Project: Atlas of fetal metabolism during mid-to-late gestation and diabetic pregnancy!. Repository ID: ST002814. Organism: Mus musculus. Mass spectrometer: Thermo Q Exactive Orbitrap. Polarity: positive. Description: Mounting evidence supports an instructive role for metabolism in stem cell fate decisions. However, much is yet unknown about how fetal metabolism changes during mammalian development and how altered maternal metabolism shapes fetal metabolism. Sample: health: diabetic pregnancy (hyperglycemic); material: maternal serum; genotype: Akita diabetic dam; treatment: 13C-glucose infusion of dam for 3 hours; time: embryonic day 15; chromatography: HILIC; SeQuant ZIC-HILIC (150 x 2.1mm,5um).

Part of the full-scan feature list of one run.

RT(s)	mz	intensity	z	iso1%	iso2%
334	482.1530	7.1e4	-	-	-
334	170.1166	6.7e4	-	-	-
334	249.1070	6.6e4	-	-	-
334	656.1458	5.2e4	-	-	-
334	118.1065	4.8e4	-	-	-
334	245.0758	4.8e4	-	-	-
334	352.1695	4.8e4	-	-	-
334	162.0214	4.7e4	-	-	-
334	170.0323	4.6e4	-	-	-
334	450.0939	3.7e4	-	-	-
334	130.1021	3.3e4	-	-	-
334	315.0784	3.3e4	-	-	-
334	172.0363	3.3e4	-	-	-
334	538.0932	2.9e4	-	-	-
334	212.1109	2.6e4	-	-	-
334	235.0915	2.5e4	-	-	-
334	188.1024	2.3e4	-	-	-
334	146.1171	2.3e4	-	-	-
334	146.9799	2.1e4	-	-	-
334	616.0705	2.1e4	-	-	-
337	616.1740	3.1e5	1	45	10
337	118.0712	3.0e5	-	-	-
337	194.1016	1.1e5	-	-	-
337	240.1080	9.7e4	-	-	-
337	212.1048	8.4e4	-	-	-
337	267.0575	7.3e4	-	-	-
337	155.0098	5.3e4	-	-	-
337	923.5721	4.9e4	-	-	-
337	404.9835	4.2e4	-	-	-
337	212.1078	4.1e4	-	-	-
337	370.1356	3.7e4	-	-	-
337	216.1222	2.5e4	-	-	-
340	327.0064	7.6e4	-	-	-
340	170.1498	6.1e4	-	-	-
340	381.1784	3.8e4	-	-	-
340	170.1139	2.6e4	-	-	-
340	180.0318	2.6e4	-	-	-
340	326.0102	2.2e4	-	-	-
340	166.0718	2.1e4	-	-	-
340	141.1129	1.6e4	-	-	-
343	224.1120	1.6e5	1	19	-
343	212.0112	8.7e4	-	-	-
343	173.0914	8.1e4	-	-	-
343	230.1324	4.0e4	-	-	-
343	245.1486	2.9e4	-	-	-
343	923.3488	2.4e4	-	-	-
343	403.1804	2.4e4	-	-	-
343	304.1489	2.1e4	-	-	-
343	243.0521	1.9e4	-	-	-
347	160.0963	1.6e5	-	-	-
347	970.9194	1.5e5	-	-	-
347	245.0150	8.2e4	-	-	-
347	320.1589	6.2e4	-	-	-
347	337.1589	6.2e4	-	-	-
347	873.5274	5.1e4	-	-	-
347	420.0873	4.3e4	-	-	-
347	394.0908	4.1e4	-	-	-
347	262.1385	2.8e4	-	-	-
347	467.0408	2.8e4	-	-	-
347	360.0778	2.3e4	-	-	-
349	731.2364	1.3e5	1	51	-
349	354.2005	9.4e4	1	24	-
349	309.1463	4.8e4	-	-	-
349	227.1380	4.7e4	-	-	-
349	90.0916	3.3e4	-	-	-
349	160.0339	2.7e4	-	-	-
349	498.2790	2.7e4	-	-	-
349	434.3329	2.2e4	-	-	-
349	205.1176	2.2e4	-	-	-
349	187.1435	1.9e4	-	-	-
353	970.6974	3.0e5	-	-	-
353	116.0884	2.0e5	-	-	-
353	250.1386	2.0e5	1	12	-
353	968.4711	1.6e5	1	21	-
353	968.3586	1.4e5	-	-	-
353	133.0434	9.2e4	-	-	-
353	969.0275	7.3e4	-	-	-
353	133.0190	6.2e4	-	-	-
353	219.1331	5.9e4	-	-	-
353	456.1018	3.5e4	-	-	-
353	276.1252	3.2e4	-	-	-
353	190.0491	2.0e4	-	-	-
356	116.0766	2.2e5	-	-	-
356	968.8054	1.3e5	1	28	-
356	123.0438	1.0e5	-	-	-
356	971.1429	9.7e4	1	72	-
356	116.0774	9.5e4	-	-	-
356	286.1747	8.1e4	-	-	-
356	211.1045	6.9e4	-	-	-
356	182.0140	5.8e4	-	-	-
356	133.0656	5.7e4	-	-	-
356	297.1433	4.7e4	-	-	-
356	871.6260	4.2e4	-	-	-
356	873.4274	4.0e4	-	-	-
356	225.0860	3.0e4	-	-	-
356	875.2296	2.9e4	-	-	-
356	115.0368	2.5e4	-	-	-
356	331.1595	2.0e4	-	-	-
356	115.0176	1.8e4	-	-	-
356	107.8174	1.8e4	-	-	-
